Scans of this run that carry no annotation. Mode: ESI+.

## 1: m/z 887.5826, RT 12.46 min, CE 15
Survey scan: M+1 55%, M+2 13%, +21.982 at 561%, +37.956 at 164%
```text
mz 187.155 intens 5
mz 205.074 intens 4
mz 229.198 intens 4
mz 245.231 intens 4
mz 266.226 intens 3
mz 269.230 intens 10
mz 283.024 intens 5
mz 284.033 intens 5
mz 287.238 intens 4
mz 326.265 intens 3
mz 341.312 intens 39
mz 342.317 intens 9
mz 343.278 intens 3
mz 344.277 intens 4
mz 361.279 intens 4
mz 540.363 intens 3
mz 603.545 intens 7
mz 625.977 intens 4
mz 627.547 intens 100
mz 628.548 intens 30
mz 628.566 intens 11
mz 628.899 intens 3
mz 629.556 intens 15
mz 630.552 intens 7
mz 635.566 intens 4
mz 696.904 intens 3
mz 885.571 intens 4
mz 887.577 intens 31
```

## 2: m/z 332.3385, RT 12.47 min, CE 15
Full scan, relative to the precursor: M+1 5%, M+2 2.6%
```text
mz 55.980 intens 10
mz 74.101 intens 20
mz 78.046 intens 8
mz 91.054 intens 42
mz 92.058 intens 20
mz 119.088 intens 79
mz 120.085 intens 8
mz 121.042 intens 37
mz 135.118 intens 25
mz 156.093 intens 13
mz 176.157 intens 10
mz 192.970 intens 15
mz 212.235 intens 10
mz 212.243 intens 9
mz 213.245 intens 12
mz 213.250 intens 13
mz 216.136 intens 12
mz 232.020 intens 9
mz 234.194 intens 15
mz 240.274 intens 54
mz 240.784 intens 16
mz 241.277 intens 19
mz 243.123 intens 11
mz 247.139 intens 43
mz 279.132 intens 18
mz 316.272 intens 10
mz 317.281 intens 13
mz 332.339 intens 100
```

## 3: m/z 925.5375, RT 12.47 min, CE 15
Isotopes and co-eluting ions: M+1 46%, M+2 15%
```text
mz 166.883 intens 4
mz 243.126 intens 4
mz 265.874 intens 3
mz 276.167 intens 4
mz 298.999 intens 15
mz 312.966 intens 4
mz 355.382 intens 3
mz 370.886 intens 4
mz 405.729 intens 5
mz 412.147 intens 4
mz 533.576 intens 3
mz 552.217 intens 3
mz 561.957 intens 5
mz 603.179 intens 5
mz 665.511 intens 4
mz 666.494 intens 4
mz 683.661 intens 4
mz 692.815 intens 4
mz 734.613 intens 5
mz 755.697 intens 4
mz 774.346 intens 5
mz 818.742 intens 4
mz 880.969 intens 4
mz 900.678 intens 4
mz 909.564 intens 7
mz 910.569 intens 9
mz 920.282 intens 3
mz 925.533 intens 100
```

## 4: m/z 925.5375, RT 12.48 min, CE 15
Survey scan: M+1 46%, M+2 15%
```text
mz 117.950 intens 2
mz 153.106 intens 2
mz 162.831 intens 2
mz 245.755 intens 2
mz 282.290 intens 2
mz 297.836 intens 3
mz 299.000 intens 13
mz 341.310 intens 5
mz 342.243 intens 2
mz 342.322 intens 3
mz 344.207 intens 2
mz 347.033 intens 2
mz 365.897 intens 2
mz 475.664 intens 4
mz 527.687 intens 2
mz 553.823 intens 2
mz 571.705 intens 2
mz 575.500 intens 4
mz 577.530 intens 3
mz 603.543 intens 3
mz 665.531 intens 2
mz 681.454 intens 2
mz 780.966 intens 3
mz 808.879 intens 2
mz 808.893 intens 4
mz 899.104 intens 2
mz 910.607 intens 2
mz 925.537 intens 100
```

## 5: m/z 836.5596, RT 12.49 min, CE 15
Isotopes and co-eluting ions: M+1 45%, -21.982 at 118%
```text
mz 105.045 intens 17
mz 105.076 intens 18
mz 149.135 intens 8
mz 169.138 intens 12
mz 184.091 intens 9
mz 191.150 intens 9
mz 340.999 intens 12
mz 341.309 intens 16
mz 414.657 intens 14
mz 423.925 intens 10
mz 627.869 intens 9
mz 651.541 intens 93
mz 651.557 intens 37
mz 652.550 intens 55
mz 653.025 intens 10
mz 653.561 intens 100
mz 670.534 intens 9
mz 710.007 intens 10
mz 727.482 intens 10
mz 738.921 intens 12
mz 744.247 intens 9
mz 757.567 intens 12
mz 766.146 intens 12
mz 766.717 intens 8
mz 768.627 intens 10
mz 791.783 intens 10
mz 812.555 intens 14
mz 836.558 intens 31
```

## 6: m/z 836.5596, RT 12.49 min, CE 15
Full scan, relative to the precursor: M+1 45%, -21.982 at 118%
```text
mz 137.135 intens 5
mz 141.075 intens 4
mz 208.002 intens 5
mz 213.166 intens 6
mz 341.306 intens 5
mz 341.314 intens 19
mz 452.029 intens 10
mz 474.794 intens 6
mz 535.846 intens 11
mz 544.303 intens 9
mz 548.502 intens 4
mz 556.387 intens 5
mz 576.307 intens 6
mz 628.552 intens 6
mz 640.428 intens 5
mz 651.549 intens 100
mz 652.553 intens 40
mz 653.552 intens 29
mz 653.565 intens 46
mz 654.548 intens 6
mz 654.564 intens 15
mz 654.583 intens 8
mz 749.524 intens 5
mz 769.058 intens 5
mz 787.267 intens 8
mz 787.660 intens 17
mz 793.742 intens 5
mz 836.555 intens 14
```

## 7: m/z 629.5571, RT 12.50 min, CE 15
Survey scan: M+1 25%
```text
mz 67.054 intens 2
mz 77.040 intens 2
mz 80.059 intens 2
mz 81.072 intens 8
mz 91.056 intens 3
mz 93.072 intens 3
mz 95.088 intens 4
mz 105.073 intens 6
mz 117.073 intens 3
mz 119.088 intens 3
mz 129.072 intens 2
mz 131.088 intens 3
mz 133.105 intens 2
mz 134.107 intens 2
mz 135.120 intens 3
mz 163.116 intens 2
mz 175.154 intens 2
mz 186.140 intens 3
mz 199.152 intens 2
mz 203.187 intens 2
mz 261.030 intens 2
mz 264.276 intens 3
mz 341.313 intens 28
mz 342.315 intens 33
mz 343.314 intens 6
mz 355.717 intens 2
mz 395.324 intens 2
mz 629.557 intens 100
```

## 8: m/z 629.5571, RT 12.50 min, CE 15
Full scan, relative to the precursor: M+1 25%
```text
mz 57.072 intens 1
mz 67.056 intens 2
mz 81.072 intens 2
mz 91.056 intens 2
mz 92.060 intens 1
mz 93.073 intens 4
mz 95.087 intens 2
mz 105.072 intens 6
mz 107.087 intens 2
mz 109.105 intens 3
mz 117.073 intens 3
mz 119.087 intens 2
mz 121.104 intens 2
mz 131.089 intens 3
mz 133.105 intens 3
mz 134.109 intens 2
mz 146.108 intens 1
mz 147.120 intens 2
mz 157.103 intens 1
mz 203.184 intens 2
mz 204.185 intens 1
mz 341.312 intens 20
mz 342.315 intens 21
mz 343.320 intens 8
mz 343.327 intens 2
mz 396.325 intens 1
mz 423.476 intens 2
mz 629.560 intens 100
```

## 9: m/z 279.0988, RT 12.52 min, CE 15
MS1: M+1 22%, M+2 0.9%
```text
mz 51.994 intens 12
mz 56.931 intens 8
mz 64.932 intens 8
mz 65.916 intens 7
mz 81.074 intens 17
mz 88.105 intens 11
mz 95.997 intens 9
mz 103.903 intens 10
mz 104.911 intens 8
mz 114.130 intens 14
mz 121.035 intens 12
mz 124.128 intens 9
mz 137.067 intens 10
mz 141.073 intens 22
mz 148.177 intens 8
mz 173.055 intens 13
mz 179.119 intens 8
mz 182.156 intens 7
mz 183.042 intens 8
mz 201.051 intens 100
mz 202.053 intens 10
mz 212.003 intens 9
mz 227.275 intens 8
mz 235.200 intens 12
mz 238.214 intens 8
mz 250.152 intens 10
mz 266.812 intens 8
mz 279.100 intens 84
```

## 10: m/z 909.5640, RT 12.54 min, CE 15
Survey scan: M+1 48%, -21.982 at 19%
```text
mz 265.011 intens 2
mz 283.025 intens 71
mz 284.030 intens 6
mz 285.030 intens 2
mz 341.312 intens 5
mz 443.261 intens 2
mz 550.495 intens 2
mz 627.549 intens 11
mz 628.547 intens 4
mz 629.559 intens 2
mz 649.520 intens 9
mz 649.534 intens 13
mz 650.530 intens 12
mz 650.542 intens 5
mz 651.530 intens 4
mz 651.546 intens 4
mz 909.564 intens 100
```

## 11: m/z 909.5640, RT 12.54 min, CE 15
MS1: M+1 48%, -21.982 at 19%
```text
mz 203.058 intens 3
mz 265.014 intens 4
mz 283.025 intens 80
mz 284.030 intens 6
mz 341.310 intens 6
mz 443.265 intens 2
mz 627.547 intens 9
mz 628.552 intens 5
mz 629.553 intens 3
mz 649.528 intens 25
mz 650.535 intens 13
mz 651.540 intens 3
mz 909.564 intens 100
```

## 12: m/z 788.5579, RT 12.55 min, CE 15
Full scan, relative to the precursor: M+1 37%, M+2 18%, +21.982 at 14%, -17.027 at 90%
```text
mz 67.997 intens 5
mz 278.314 intens 4
mz 289.734 intens 4
mz 309.128 intens 5
mz 330.749 intens 6
mz 337.280 intens 12
mz 351.733 intens 5
mz 457.443 intens 4
mz 458.514 intens 5
mz 508.306 intens 4
mz 535.459 intens 6
mz 567.496 intens 5
mz 571.585 intens 5
mz 587.350 intens 6
mz 599.081 intens 9
mz 603.546 intens 100
mz 604.546 intens 50
mz 605.552 intens 9
mz 612.471 intens 5
mz 625.469 intens 5
mz 626.627 intens 4
mz 688.926 intens 5
mz 726.878 intens 4
mz 744.706 intens 4
mz 752.133 intens 7
mz 764.478 intens 4
mz 771.603 intens 5
mz 788.567 intens 5
```

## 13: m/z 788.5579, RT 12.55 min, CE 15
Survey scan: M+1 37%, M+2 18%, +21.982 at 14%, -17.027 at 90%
```text
mz 162.979 intens 5
mz 227.198 intens 3
mz 237.176 intens 3
mz 242.196 intens 3
mz 318.958 intens 3
mz 337.281 intens 7
mz 341.302 intens 3
mz 341.311 intens 7
mz 351.277 intens 5
mz 451.454 intens 3
mz 465.367 intens 4
mz 483.562 intens 5
mz 491.299 intens 4
mz 535.734 intens 3
mz 569.080 intens 3
mz 579.134 intens 3
mz 587.069 intens 3
mz 594.586 intens 4
mz 603.514 intens 4
mz 603.546 intens 100
mz 604.549 intens 59
mz 605.557 intens 20
mz 608.064 intens 4
mz 672.205 intens 3
mz 735.796 intens 3
mz 768.531 intens 3
mz 771.338 intens 3
mz 788.546 intens 3
```

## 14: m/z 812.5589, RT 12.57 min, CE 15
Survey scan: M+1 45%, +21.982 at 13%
```text
mz 91.057 intens 2
mz 133.105 intens 2
mz 269.230 intens 2
mz 341.313 intens 30
mz 342.315 intens 5
mz 354.311 intens 3
mz 395.324 intens 3
mz 535.411 intens 2
mz 627.547 intens 100
mz 628.549 intens 45
mz 629.556 intens 20
mz 630.565 intens 5
mz 812.558 intens 8
```

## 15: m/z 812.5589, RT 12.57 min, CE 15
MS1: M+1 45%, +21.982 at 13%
```text
mz 135.120 intens 2
mz 269.234 intens 2
mz 285.283 intens 3
mz 341.311 intens 20
mz 342.308 intens 2
mz 342.318 intens 7
mz 627.547 intens 100
mz 628.550 intens 56
mz 629.553 intens 9
mz 629.567 intens 5
mz 630.561 intens 4
mz 812.560 intens 6
```

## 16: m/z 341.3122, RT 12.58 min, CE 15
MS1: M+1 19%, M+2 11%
```text
mz 61.987 intens 32
mz 69.918 intens 8
mz 81.071 intens 11
mz 95.090 intens 15
mz 97.103 intens 16
mz 127.026 intens 7
mz 128.074 intens 11
mz 130.053 intens 12
mz 133.055 intens 11
mz 145.104 intens 7
mz 149.025 intens 10
mz 160.056 intens 13
mz 182.103 intens 21
mz 191.056 intens 10
mz 192.045 intens 14
mz 212.242 intens 6
mz 227.261 intens 7
mz 240.235 intens 100
mz 240.242 intens 92
mz 266.859 intens 14
mz 266.992 intens 21
mz 267.081 intens 12
mz 303.300 intens 10
mz 324.333 intens 9
mz 325.372 intens 8
mz 330.344 intens 10
mz 341.310 intens 17
mz 341.317 intens 29
```

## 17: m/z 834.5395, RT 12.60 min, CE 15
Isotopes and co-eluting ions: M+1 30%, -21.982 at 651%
```text
mz 86.098 intens 10
mz 120.969 intens 9
mz 129.073 intens 6
mz 173.099 intens 4
mz 208.002 intens 34
mz 211.151 intens 4
mz 297.115 intens 5
mz 341.315 intens 7
mz 401.734 intens 7
mz 413.118 intens 5
mz 535.399 intens 4
mz 601.525 intens 5
mz 627.559 intens 4
mz 628.556 intens 8
mz 631.458 intens 6
mz 635.156 intens 4
mz 649.515 intens 5
mz 649.536 intens 12
mz 650.534 intens 19
mz 651.549 intens 100
mz 652.552 intens 46
mz 653.553 intens 7
mz 653.571 intens 8
mz 698.439 intens 4
mz 748.498 intens 4
mz 748.514 intens 7
mz 780.864 intens 4
mz 834.539 intens 51
```

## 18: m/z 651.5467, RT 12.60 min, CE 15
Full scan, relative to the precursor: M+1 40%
```text
mz 55.056 intens 6
mz 83.086 intens 6
mz 91.056 intens 10
mz 107.088 intens 10
mz 113.145 intens 6
mz 121.106 intens 8
mz 129.073 intens 9
mz 131.086 intens 8
mz 132.090 intens 11
mz 159.124 intens 8
mz 161.123 intens 6
mz 197.097 intens 6
mz 198.139 intens 7
mz 201.170 intens 7
mz 213.037 intens 6
mz 236.162 intens 6
mz 301.018 intens 8
mz 342.311 intens 9
mz 367.325 intens 13
mz 395.323 intens 10
mz 398.268 intens 7
mz 447.918 intens 6
mz 513.426 intens 9
mz 556.862 intens 6
mz 560.300 intens 9
mz 571.705 intens 9
mz 651.538 intens 42
mz 651.550 intens 100
```

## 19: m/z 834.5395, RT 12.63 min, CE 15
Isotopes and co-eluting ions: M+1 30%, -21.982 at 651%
```text
mz 56.927 intens 4
mz 105.070 intens 3
mz 117.072 intens 4
mz 120.968 intens 13
mz 147.121 intens 4
mz 171.120 intens 7
mz 208.004 intens 19
mz 213.167 intens 4
mz 227.188 intens 3
mz 341.312 intens 8
mz 342.317 intens 5
mz 385.290 intens 5
mz 444.259 intens 4
mz 499.355 intens 4
mz 580.445 intens 3
mz 627.546 intens 4
mz 649.533 intens 8
mz 650.527 intens 9
mz 651.550 intens 100
mz 651.787 intens 4
mz 652.536 intens 6
mz 652.550 intens 11
mz 652.561 intens 10
mz 653.555 intens 6
mz 653.570 intens 10
mz 732.846 intens 3
mz 792.508 intens 3
mz 834.537 intens 24
```

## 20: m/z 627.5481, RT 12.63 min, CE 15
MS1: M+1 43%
```text
mz 67.056 intens 1
mz 79.056 intens 1
mz 81.072 intens 2
mz 91.057 intens 4
mz 93.072 intens 2
mz 95.088 intens 2
mz 105.073 intens 4
mz 109.105 intens 2
mz 117.073 intens 1
mz 119.088 intens 4
mz 121.105 intens 1
mz 123.120 intens 1
mz 129.072 intens 1
mz 131.088 intens 2
mz 133.105 intens 2
mz 143.089 intens 1
mz 145.105 intens 1
mz 147.121 intens 1
mz 157.105 intens 1
mz 161.135 intens 1
mz 171.120 intens 1
mz 185.134 intens 1
mz 203.184 intens 3
mz 269.232 intens 1
mz 341.312 intens 42
mz 342.314 intens 11
mz 395.327 intens 2
mz 627.547 intens 100
```

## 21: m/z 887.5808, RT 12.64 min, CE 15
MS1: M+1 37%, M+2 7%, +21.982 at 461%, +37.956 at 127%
```text
mz 91.058 intens 4
mz 139.114 intens 5
mz 171.119 intens 10
mz 243.219 intens 9
mz 246.232 intens 4
mz 269.233 intens 10
mz 270.236 intens 6
mz 283.029 intens 6
mz 284.032 intens 6
mz 287.243 intens 8
mz 341.314 intens 62
mz 342.318 intens 9
mz 343.266 intens 10
mz 361.285 intens 4
mz 381.041 intens 7
mz 410.060 intens 5
mz 414.805 intens 4
mz 434.877 intens 5
mz 509.822 intens 4
mz 604.545 intens 4
mz 627.548 intens 100
mz 628.550 intens 39
mz 629.550 intens 7
mz 632.466 intens 6
mz 670.942 intens 8
mz 869.560 intens 5
mz 887.568 intens 19
mz 887.592 intens 6
```

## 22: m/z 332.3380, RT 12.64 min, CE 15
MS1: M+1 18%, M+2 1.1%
```text
mz 67.042 intens 23
mz 76.918 intens 17
mz 91.056 intens 22
mz 92.061 intens 7
mz 111.853 intens 6
mz 115.058 intens 6
mz 117.072 intens 42
mz 119.089 intens 53
mz 119.130 intens 7
mz 120.094 intens 7
mz 135.079 intens 8
mz 143.012 intens 9
mz 176.152 intens 10
mz 177.835 intens 12
mz 187.860 intens 6
mz 201.991 intens 17
mz 202.162 intens 7
mz 210.195 intens 8
mz 216.131 intens 8
mz 228.162 intens 10
mz 240.264 intens 28
mz 240.275 intens 32
mz 241.277 intens 7
mz 243.254 intens 16
mz 332.337 intens 100
```

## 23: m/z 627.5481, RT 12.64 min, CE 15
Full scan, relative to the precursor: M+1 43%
```text
mz 79.056 intens 1
mz 81.071 intens 1
mz 91.057 intens 5
mz 93.073 intens 2
mz 95.088 intens 2
mz 105.073 intens 4
mz 107.089 intens 1
mz 109.105 intens 2
mz 117.074 intens 1
mz 119.089 intens 3
mz 121.104 intens 1
mz 129.073 intens 2
mz 131.088 intens 2
mz 133.105 intens 3
mz 143.088 intens 1
mz 145.104 intens 2
mz 147.121 intens 1
mz 157.104 intens 1
mz 159.121 intens 1
mz 171.120 intens 1
mz 203.185 intens 3
mz 269.234 intens 2
mz 339.296 intens 1
mz 341.313 intens 43
mz 342.316 intens 10
mz 343.317 intens 1
mz 395.324 intens 2
mz 627.549 intens 100
```

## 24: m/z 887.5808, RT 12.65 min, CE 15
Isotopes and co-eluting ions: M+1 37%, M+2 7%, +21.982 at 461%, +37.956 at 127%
```text
mz 95.088 intens 7
mz 133.102 intens 8
mz 147.117 intens 5
mz 161.137 intens 5
mz 190.169 intens 4
mz 201.169 intens 4
mz 269.226 intens 5
mz 269.234 intens 18
mz 283.025 intens 16
mz 287.241 intens 14
mz 294.984 intens 3
mz 299.076 intens 7
mz 325.990 intens 6
mz 340.304 intens 4
mz 341.307 intens 30
mz 341.314 intens 40
mz 342.314 intens 12
mz 361.281 intens 6
mz 395.328 intens 5
mz 615.486 intens 4
mz 627.546 intens 100
mz 628.548 intens 31
mz 628.561 intens 8
mz 629.556 intens 28
mz 715.195 intens 4
mz 721.812 intens 5
mz 861.719 intens 4
mz 887.571 intens 7
```

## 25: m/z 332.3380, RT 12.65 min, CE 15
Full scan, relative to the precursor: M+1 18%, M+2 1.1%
```text
mz 71.085 intens 8
mz 78.049 intens 11
mz 119.079 intens 11
mz 119.089 intens 22
mz 120.089 intens 8
mz 149.112 intens 13
mz 196.095 intens 6
mz 204.127 intens 8
mz 212.243 intens 9
mz 215.095 intens 7
mz 215.135 intens 14
mz 217.105 intens 9
mz 240.270 intens 68
mz 241.275 intens 6
mz 241.810 intens 19
mz 268.860 intens 11
mz 317.280 intens 7
mz 332.339 intens 100
```

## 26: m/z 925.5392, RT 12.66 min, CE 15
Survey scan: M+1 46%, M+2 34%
```text
mz 60.982 intens 3
mz 151.151 intens 3
mz 162.157 intens 3
mz 193.126 intens 2
mz 264.274 intens 7
mz 299.000 intens 14
mz 341.314 intens 6
mz 343.201 intens 6
mz 345.214 intens 2
mz 364.843 intens 3
mz 368.215 intens 2
mz 517.196 intens 2
mz 522.468 intens 2
mz 540.074 intens 2
mz 619.601 intens 2
mz 660.024 intens 3
mz 742.418 intens 4
mz 749.007 intens 3
mz 780.099 intens 3
mz 805.970 intens 3
mz 849.728 intens 4
mz 854.633 intens 3
mz 856.229 intens 3
mz 901.672 intens 3
mz 909.549 intens 3
mz 909.581 intens 5
mz 919.914 intens 2
mz 925.538 intens 100
```

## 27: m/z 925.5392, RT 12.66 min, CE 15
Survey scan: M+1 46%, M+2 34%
```text
mz 119.087 intens 2
mz 130.886 intens 2
mz 165.053 intens 2
mz 298.992 intens 3
mz 299.000 intens 9
mz 341.314 intens 3
mz 349.049 intens 2
mz 472.919 intens 3
mz 490.261 intens 2
mz 510.269 intens 1
mz 518.772 intens 2
mz 559.558 intens 2
mz 576.520 intens 2
mz 577.528 intens 2
mz 628.554 intens 2
mz 659.634 intens 3
mz 665.500 intens 2
mz 666.516 intens 2
mz 668.638 intens 1
mz 691.241 intens 1
mz 709.421 intens 2
mz 711.727 intens 1
mz 736.648 intens 2
mz 752.607 intens 2
mz 809.266 intens 2
mz 836.553 intens 2
mz 869.273 intens 2
mz 925.539 intens 100
```

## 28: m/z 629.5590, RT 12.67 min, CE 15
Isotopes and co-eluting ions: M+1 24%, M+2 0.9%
```text
mz 67.055 intens 2
mz 79.056 intens 2
mz 81.072 intens 2
mz 91.056 intens 4
mz 92.061 intens 1
mz 93.073 intens 4
mz 95.088 intens 4
mz 105.072 intens 5
mz 107.089 intens 2
mz 117.071 intens 1
mz 119.089 intens 2
mz 121.102 intens 1
mz 123.120 intens 1
mz 129.072 intens 1
mz 131.089 intens 2
mz 133.104 intens 2
mz 135.120 intens 1
mz 144.095 intens 1
mz 146.110 intens 1
mz 203.182 intens 1
mz 286.736 intens 2
mz 341.311 intens 14
mz 342.316 intens 27
mz 343.324 intens 1
mz 344.318 intens 1
mz 396.328 intens 2
mz 499.827 intens 1
mz 629.560 intens 100
```

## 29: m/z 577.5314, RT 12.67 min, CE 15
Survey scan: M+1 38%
```text
mz 69.071 intens 1
mz 81.072 intens 3
mz 95.088 intens 2
mz 109.103 intens 1
mz 111.119 intens 1
mz 121.104 intens 3
mz 128.129 intens 1
mz 135.120 intens 3
mz 149.141 intens 1
mz 165.169 intens 1
mz 179.184 intens 1
mz 247.245 intens 1
mz 247.250 intens 2
mz 264.067 intens 1
mz 265.074 intens 1
mz 265.259 intens 1
mz 266.264 intens 2
mz 321.289 intens 1
mz 333.350 intens 1
mz 337.356 intens 1
mz 339.245 intens 1
mz 355.775 intens 1
mz 443.344 intens 2
mz 455.541 intens 1
mz 508.387 intens 1
mz 546.846 intens 1
mz 546.892 intens 1
mz 577.532 intens 100
```

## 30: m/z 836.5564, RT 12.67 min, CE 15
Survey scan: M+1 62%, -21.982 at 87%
```text
mz 88.042 intens 2
mz 111.121 intens 3
mz 120.972 intens 3
mz 131.091 intens 6
mz 132.863 intens 2
mz 208.003 intens 4
mz 220.102 intens 3
mz 228.208 intens 3
mz 270.234 intens 2
mz 341.312 intens 13
mz 342.317 intens 3
mz 417.298 intens 2
mz 421.275 intens 3
mz 493.404 intens 3
mz 570.204 intens 3
mz 650.533 intens 4
mz 651.548 intens 100
mz 652.542 intens 20
mz 652.554 intens 34
mz 653.548 intens 12
mz 653.567 intens 25
mz 654.573 intens 20
mz 655.565 intens 2
mz 689.469 intens 4
mz 726.347 intens 2
mz 821.501 intens 3
mz 834.541 intens 3
mz 836.552 intens 9
```

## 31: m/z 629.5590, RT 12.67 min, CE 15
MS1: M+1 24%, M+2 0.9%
```text
mz 67.055 intens 1
mz 79.056 intens 3
mz 91.057 intens 6
mz 92.060 intens 1
mz 93.072 intens 3
mz 95.087 intens 3
mz 96.091 intens 2
mz 105.073 intens 3
mz 107.088 intens 1
mz 117.074 intens 3
mz 119.090 intens 3
mz 121.104 intens 2
mz 131.090 intens 2
mz 133.105 intens 3
mz 147.120 intens 1
mz 149.138 intens 2
mz 161.136 intens 2
mz 189.166 intens 2
mz 198.140 intens 1
mz 204.185 intens 2
mz 264.274 intens 1
mz 270.240 intens 1
mz 341.313 intens 19
mz 342.316 intens 29
mz 343.319 intens 5
mz 397.329 intens 1
mz 551.365 intens 1
mz 629.560 intens 100
```

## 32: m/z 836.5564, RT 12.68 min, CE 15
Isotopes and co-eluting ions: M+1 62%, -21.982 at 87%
```text
mz 95.088 intens 9
mz 121.102 intens 8
mz 129.060 intens 4
mz 131.094 intens 4
mz 136.124 intens 4
mz 201.169 intens 4
mz 206.092 intens 5
mz 208.001 intens 7
mz 208.218 intens 3
mz 297.115 intens 4
mz 341.310 intens 17
mz 388.295 intens 4
mz 513.158 intens 3
mz 560.922 intens 4
mz 579.545 intens 4
mz 581.804 intens 3
mz 650.529 intens 11
mz 651.548 intens 100
mz 651.754 intens 4
mz 652.551 intens 78
mz 652.744 intens 4
mz 653.556 intens 29
mz 653.567 intens 33
mz 654.561 intens 11
mz 655.580 intens 8
mz 660.419 intens 3
mz 732.388 intens 7
mz 836.556 intens 22
```

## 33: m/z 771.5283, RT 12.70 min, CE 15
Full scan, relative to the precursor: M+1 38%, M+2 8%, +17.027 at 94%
```text
mz 54.932 intens 8
mz 81.072 intens 11
mz 118.992 intens 22
mz 146.032 intens 13
mz 193.023 intens 14
mz 195.008 intens 64
mz 253.891 intens 14
mz 299.137 intens 8
mz 415.308 intens 10
mz 421.256 intens 13
mz 444.045 intens 9
mz 453.535 intens 9
mz 515.485 intens 11
mz 525.260 intens 10
mz 538.841 intens 11
mz 542.203 intens 18
mz 577.525 intens 15
mz 578.537 intens 15
mz 579.540 intens 10
mz 599.515 intens 11
mz 600.520 intens 14
mz 622.516 intens 13
mz 636.025 intens 11
mz 654.566 intens 13
mz 680.869 intens 15
mz 715.832 intens 20
mz 771.517 intens 31
mz 771.532 intens 100
```

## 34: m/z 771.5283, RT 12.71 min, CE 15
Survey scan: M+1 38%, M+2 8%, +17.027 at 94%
```text
mz 110.065 intens 9
mz 110.109 intens 4
mz 195.007 intens 100
mz 195.137 intens 6
mz 243.120 intens 4
mz 325.299 intens 6
mz 428.139 intens 4
mz 441.340 intens 6
mz 442.352 intens 5
mz 502.402 intens 4
mz 507.453 intens 10
mz 518.524 intens 5
mz 559.510 intens 5
mz 577.537 intens 14
mz 578.530 intens 6
mz 578.543 intens 8
mz 579.548 intens 12
mz 584.449 intens 6
mz 589.568 intens 4
mz 599.518 intens 20
mz 600.521 intens 5
mz 687.357 intens 14
mz 713.423 intens 7
mz 715.505 intens 11
mz 738.987 intens 6
mz 744.410 intens 6
mz 755.577 intens 6
mz 771.528 intens 92
```

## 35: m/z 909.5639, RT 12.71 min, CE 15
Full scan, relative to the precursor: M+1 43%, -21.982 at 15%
```text
mz 203.058 intens 2
mz 265.016 intens 4
mz 283.025 intens 72
mz 284.029 intens 2
mz 341.313 intens 6
mz 342.317 intens 2
mz 394.742 intens 2
mz 443.264 intens 2
mz 479.998 intens 2
mz 627.540 intens 4
mz 627.553 intens 7
mz 628.548 intens 4
mz 628.562 intens 2
mz 649.531 intens 28
mz 650.527 intens 8
mz 650.540 intens 5
mz 651.542 intens 4
mz 652.543 intens 1
mz 667.547 intens 2
mz 909.565 intens 100
```

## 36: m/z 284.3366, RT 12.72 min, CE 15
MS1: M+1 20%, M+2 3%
```text
mz 61.076 intens 1
mz 71.088 intens 3
mz 79.041 intens 1
mz 90.872 intens 1
mz 107.859 intens 1
mz 115.056 intens 2
mz 129.069 intens 3
mz 157.987 intens 2
mz 160.087 intens 1
mz 166.058 intens 4
mz 170.076 intens 2
mz 177.087 intens 1
mz 184.171 intens 2
mz 185.136 intens 2
mz 188.879 intens 4
mz 216.030 intens 2
mz 224.147 intens 2
mz 259.874 intens 3
mz 263.231 intens 4
mz 266.232 intens 2
mz 267.732 intens 2
mz 280.340 intens 1
mz 284.338 intens 100
```

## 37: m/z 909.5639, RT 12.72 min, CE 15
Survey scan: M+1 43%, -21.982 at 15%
```text
mz 203.057 intens 4
mz 265.014 intens 2
mz 283.025 intens 68
mz 284.029 intens 7
mz 341.311 intens 6
mz 342.315 intens 2
mz 625.288 intens 2
mz 627.547 intens 6
mz 628.552 intens 3
mz 628.561 intens 1
mz 649.531 intens 22
mz 650.531 intens 9
mz 651.525 intens 2
mz 651.538 intens 2
mz 651.550 intens 2
mz 667.535 intens 2
mz 668.561 intens 1
mz 909.565 intens 100
```

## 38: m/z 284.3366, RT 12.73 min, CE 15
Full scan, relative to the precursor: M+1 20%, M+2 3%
```text
mz 51.024 intens 1
mz 64.094 intens 2
mz 123.118 intens 2
mz 132.073 intens 1
mz 135.118 intens 1
mz 143.031 intens 3
mz 146.187 intens 1
mz 151.046 intens 1
mz 153.069 intens 2
mz 153.860 intens 2
mz 156.073 intens 1
mz 160.115 intens 2
mz 165.068 intens 1
mz 184.138 intens 2
mz 201.168 intens 1
mz 229.153 intens 2
mz 238.162 intens 1
mz 268.906 intens 1
mz 269.110 intens 1
mz 284.337 intens 100
```

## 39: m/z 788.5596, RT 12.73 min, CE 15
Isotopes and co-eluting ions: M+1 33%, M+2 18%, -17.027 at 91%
```text
mz 61.081 intens 6
mz 69.072 intens 6
mz 153.998 intens 9
mz 205.768 intens 6
mz 265.165 intens 8
mz 267.052 intens 6
mz 341.313 intens 10
mz 346.852 intens 7
mz 354.311 intens 6
mz 468.481 intens 6
mz 484.558 intens 7
mz 603.546 intens 100
mz 604.548 intens 62
mz 606.558 intens 10
mz 631.975 intens 7
mz 647.792 intens 6
mz 688.700 intens 6
mz 698.370 intens 6
mz 700.013 intens 7
mz 725.991 intens 10
mz 736.718 intens 7
mz 753.424 intens 6
mz 754.321 intens 6
mz 758.474 intens 10
mz 761.487 intens 6
mz 775.385 intens 9
mz 783.687 intens 7
mz 788.559 intens 11
```

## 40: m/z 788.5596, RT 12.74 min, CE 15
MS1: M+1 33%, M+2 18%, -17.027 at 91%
```text
mz 67.057 intens 6
mz 109.104 intens 3
mz 133.951 intens 2
mz 158.101 intens 3
mz 247.219 intens 3
mz 263.241 intens 4
mz 264.271 intens 4
mz 286.148 intens 4
mz 321.294 intens 4
mz 358.921 intens 3
mz 396.970 intens 3
mz 415.108 intens 3
mz 433.697 intens 3
mz 443.085 intens 3
mz 473.973 intens 4
mz 533.368 intens 3
mz 559.463 intens 2
mz 603.547 intens 100
mz 604.201 intens 2
mz 604.550 intens 53
mz 604.588 intens 3
mz 605.542 intens 5
mz 605.558 intens 14
mz 606.552 intens 4
mz 606.571 intens 3
mz 606.744 intens 3
mz 714.903 intens 3
mz 788.565 intens 4
```

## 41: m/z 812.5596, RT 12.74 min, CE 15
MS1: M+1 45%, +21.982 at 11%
```text
mz 91.056 intens 2
mz 203.182 intens 2
mz 341.313 intens 26
mz 342.316 intens 8
mz 374.279 intens 4
mz 627.548 intens 100
mz 628.551 intens 43
mz 629.555 intens 18
mz 630.556 intens 3
mz 812.566 intens 5
```

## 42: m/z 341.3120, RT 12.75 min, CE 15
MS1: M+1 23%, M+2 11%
```text
mz 85.104 intens 8
mz 94.042 intens 8
mz 98.986 intens 10
mz 107.089 intens 7
mz 110.077 intens 18
mz 129.040 intens 15
mz 141.073 intens 7
mz 144.085 intens 13
mz 154.127 intens 9
mz 170.985 intens 7
mz 186.097 intens 6
mz 189.082 intens 10
mz 191.109 intens 7
mz 196.079 intens 14
mz 240.238 intens 100
mz 241.771 intens 16
mz 250.891 intens 16
mz 253.816 intens 7
mz 263.174 intens 9
mz 264.073 intens 27
mz 266.154 intens 14
mz 268.204 intens 9
mz 270.324 intens 11
mz 280.211 intens 7
mz 307.900 intens 7
mz 330.199 intens 9
mz 334.340 intens 8
mz 341.312 intens 47
```

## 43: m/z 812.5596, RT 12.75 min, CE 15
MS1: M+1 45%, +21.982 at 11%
```text
mz 91.057 intens 3
mz 341.313 intens 24
mz 342.315 intens 6
mz 354.307 intens 2
mz 374.280 intens 2
mz 627.547 intens 100
mz 628.551 intens 50
mz 629.554 intens 12
mz 630.565 intens 6
mz 812.556 intens 8
```

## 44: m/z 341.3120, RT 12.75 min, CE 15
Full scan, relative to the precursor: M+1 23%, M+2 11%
```text
mz 53.914 intens 11
mz 69.072 intens 3
mz 72.971 intens 5
mz 78.986 intens 7
mz 93.071 intens 3
mz 95.088 intens 4
mz 105.035 intens 7
mz 105.072 intens 6
mz 107.089 intens 8
mz 110.063 intens 4
mz 113.009 intens 7
mz 113.045 intens 12
mz 154.124 intens 7
mz 155.093 intens 5
mz 159.085 intens 6
mz 161.133 intens 5
mz 165.075 intens 7
mz 179.110 intens 6
mz 183.178 intens 5
mz 192.048 intens 4
mz 193.119 intens 5
mz 209.761 intens 59
mz 224.145 intens 6
mz 240.237 intens 100
mz 241.247 intens 6
mz 243.995 intens 7
mz 252.124 intens 9
mz 341.309 intens 28
```

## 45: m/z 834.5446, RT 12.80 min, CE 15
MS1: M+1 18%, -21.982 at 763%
```text
mz 120.968 intens 6
mz 152.030 intens 6
mz 208.001 intens 18
mz 301.234 intens 6
mz 303.083 intens 5
mz 341.310 intens 5
mz 341.318 intens 9
mz 342.316 intens 5
mz 368.194 intens 5
mz 413.832 intens 5
mz 417.820 intens 5
mz 446.908 intens 8
mz 628.222 intens 7
mz 649.522 intens 6
mz 649.531 intens 13
mz 650.533 intens 5
mz 651.547 intens 100
mz 652.543 intens 28
mz 652.557 intens 25
mz 653.559 intens 29
mz 688.710 intens 5
mz 766.676 intens 5
mz 781.103 intens 5
mz 812.570 intens 7
mz 828.738 intens 6
mz 831.500 intens 6
mz 834.534 intens 22
mz 834.551 intens 25
```

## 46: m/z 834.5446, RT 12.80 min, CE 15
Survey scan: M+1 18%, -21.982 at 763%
```text
mz 67.056 intens 3
mz 79.057 intens 6
mz 104.050 intens 5
mz 117.072 intens 3
mz 120.970 intens 8
mz 159.121 intens 4
mz 208.003 intens 18
mz 215.090 intens 4
mz 247.894 intens 3
mz 341.308 intens 4
mz 341.322 intens 3
mz 342.313 intens 4
mz 395.320 intens 6
mz 398.271 intens 4
mz 483.042 intens 6
mz 577.528 intens 5
mz 622.950 intens 3
mz 627.552 intens 4
mz 628.559 intens 6
mz 649.532 intens 16
mz 651.551 intens 100
mz 652.546 intens 38
mz 652.560 intens 29
mz 653.551 intens 13
mz 653.561 intens 30
mz 709.030 intens 5
mz 798.929 intens 4
mz 834.547 intens 25
```

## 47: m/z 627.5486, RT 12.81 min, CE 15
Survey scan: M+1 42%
```text
mz 81.072 intens 2
mz 91.057 intens 6
mz 93.072 intens 2
mz 95.088 intens 3
mz 105.072 intens 4
mz 109.104 intens 2
mz 117.072 intens 1
mz 119.088 intens 3
mz 121.104 intens 1
mz 129.074 intens 2
mz 131.089 intens 2
mz 133.104 intens 2
mz 145.105 intens 2
mz 147.120 intens 1
mz 171.120 intens 2
mz 203.184 intens 3
mz 269.232 intens 3
mz 341.312 intens 53
mz 342.316 intens 13
mz 343.319 intens 1
mz 395.325 intens 3
mz 627.548 intens 100
```

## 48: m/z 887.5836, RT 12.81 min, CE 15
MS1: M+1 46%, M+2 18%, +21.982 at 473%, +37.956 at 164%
```text
mz 94.076 intens 3
mz 144.963 intens 4
mz 151.115 intens 4
mz 171.810 intens 3
mz 192.148 intens 3
mz 204.185 intens 6
mz 213.169 intens 6
mz 214.173 intens 3
mz 245.233 intens 5
mz 261.041 intens 5
mz 269.234 intens 6
mz 270.234 intens 4
mz 283.023 intens 15
mz 284.026 intens 4
mz 287.245 intens 4
mz 326.273 intens 5
mz 341.311 intens 37
mz 342.314 intens 24
mz 343.271 intens 11
mz 395.323 intens 3
mz 520.800 intens 5
mz 604.556 intens 6
mz 627.548 intens 100
mz 628.550 intens 42
mz 629.554 intens 17
mz 691.724 intens 4
mz 761.559 intens 3
mz 887.584 intens 19
```

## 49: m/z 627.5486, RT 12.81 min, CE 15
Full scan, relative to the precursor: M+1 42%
```text
mz 67.056 intens 1
mz 81.072 intens 2
mz 91.057 intens 4
mz 93.073 intens 2
mz 95.088 intens 3
mz 105.073 intens 3
mz 107.088 intens 1
mz 109.104 intens 1
mz 117.074 intens 2
mz 119.088 intens 3
mz 123.120 intens 1
mz 129.073 intens 1
mz 131.089 intens 2
mz 133.104 intens 2
mz 145.105 intens 1
mz 157.104 intens 1
mz 171.122 intens 1
mz 203.185 intens 3
mz 269.232 intens 2
mz 339.299 intens 2
mz 341.313 intens 46
mz 342.316 intens 10
mz 343.319 intens 1
mz 395.323 intens 3
mz 627.549 intens 100
```

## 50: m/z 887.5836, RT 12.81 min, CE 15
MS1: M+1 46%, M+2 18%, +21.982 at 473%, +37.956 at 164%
```text
mz 107.088 intens 7
mz 121.103 intens 5
mz 133.105 intens 5
mz 175.145 intens 4
mz 189.170 intens 4
mz 203.185 intens 4
mz 269.230 intens 9
mz 271.250 intens 4
mz 283.028 intens 5
mz 287.239 intens 9
mz 341.307 intens 14
mz 341.314 intens 36
mz 342.322 intens 5
mz 343.271 intens 10
mz 346.299 intens 4
mz 361.284 intens 5
mz 369.311 intens 6
mz 395.324 intens 5
mz 419.431 intens 5
mz 542.277 intens 4
mz 566.325 intens 4
mz 592.760 intens 5
mz 626.530 intens 4
mz 627.551 intens 100
mz 628.554 intens 37
mz 629.553 intens 7
mz 629.566 intens 6
mz 887.575 intens 17
```

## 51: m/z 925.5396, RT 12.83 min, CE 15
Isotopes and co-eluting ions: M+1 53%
```text
mz 173.138 intens 3
mz 199.194 intens 2
mz 264.274 intens 4
mz 299.000 intens 14
mz 302.305 intens 2
mz 341.310 intens 3
mz 368.782 intens 3
mz 460.541 intens 3
mz 512.965 intens 2
mz 544.198 intens 2
mz 634.818 intens 4
mz 650.537 intens 2
mz 665.504 intens 5
mz 666.507 intens 2
mz 667.508 intens 2
mz 676.860 intens 2
mz 690.029 intens 4
mz 699.151 intens 2
mz 724.183 intens 2
mz 758.672 intens 2
mz 774.964 intens 3
mz 812.557 intens 5
mz 906.401 intens 3
mz 909.560 intens 14
mz 910.555 intens 3
mz 910.573 intens 6
mz 911.575 intens 2
mz 925.540 intens 100
```

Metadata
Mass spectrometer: Waters SYNAPT G2-S
